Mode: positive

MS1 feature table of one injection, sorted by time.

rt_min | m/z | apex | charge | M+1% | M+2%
7.27 | 169.980 | 1.6e1 | - | - | -
7.27 | 130.009 | 1.1e1 | - | - | -
7.28 | 141.964 | 3.7e1 | - | - | -
7.30 | 109.024 | 5.1e0 | - | - | -
7.30 | 173.001 | 3.0e0 | - | - | -
7.30 | 140.951 | 3.0e0 | - | - | -
7.31 | 114.014 | 3.0e0 | - | - | -
7.32 | 111.518 | 1.4e1 | - | - | -
7.33 | 140.960 | 7.1e0 | - | - | -
7.33 | 187.954 | 3.0e0 | - | - | -
7.34 | 114.973 | 1.0e1 | - | - | -
7.34 | 303.890 | 9.1e0 | - | - | -
7.35 | 117.940 | 9.1e0 | - | - | -
7.35 | 137.977 | 5.7e0 | - | - | -
7.36 | 130.004 | 1.1e1 | - | - | -
7.36 | 143.045 | 5.1e0 | - | - | -
7.37 | 158.005 | 2.2e1 | - | - | -
7.37 | 100.509 | 1.9e1 | - | - | -
7.37 | 115.960 | 1.8e1 | - | - | -
7.37 | 143.040 | 7.1e0 | - | - | -
7.37 | 127.037 | 7.0e0 | - | - | -
7.38 | 184.994 | 1.8e1 | - | - | -
7.40 | 112.523 | 4.1e0 | - | - | -
7.40 | 103.958 | 3.0e0 | - | - | -
7.41 | 141.961 | 4.1e1 | - | - | -
7.41 | 114.968 | 1.4e1 | - | - | -
7.42 | 110.019 | 2.7e1 | - | - | -
7.42 | 171.996 | 1.3e1 | - | - | -
7.42 | 137.965 | 5.1e0 | - | - | -
7.43 | 259.890 | 4.1e0 | - | - | -
7.44 | 102.031 | 9.1e0 | - | - | -
7.44 | 199.175 | 3.0e0 | - | - | -
7.46 | 111.984 | 2.4e1 | - | - | -
7.46 | 112.960 | 1.2e1 | - | - | -
7.47 | 125.971 | 5.1e0 | - | - | -
7.47 | 143.034 | 5.1e0 | - | - | -
7.48 | 111.520 | 1.1e1 | - | - | -
7.48 | 113.017 | 8.1e0 | - | - | -
7.48 | 197.990 | 3.0e0 | - | - | -
7.48 | 102.509 | 3.0e0 | - | - | -
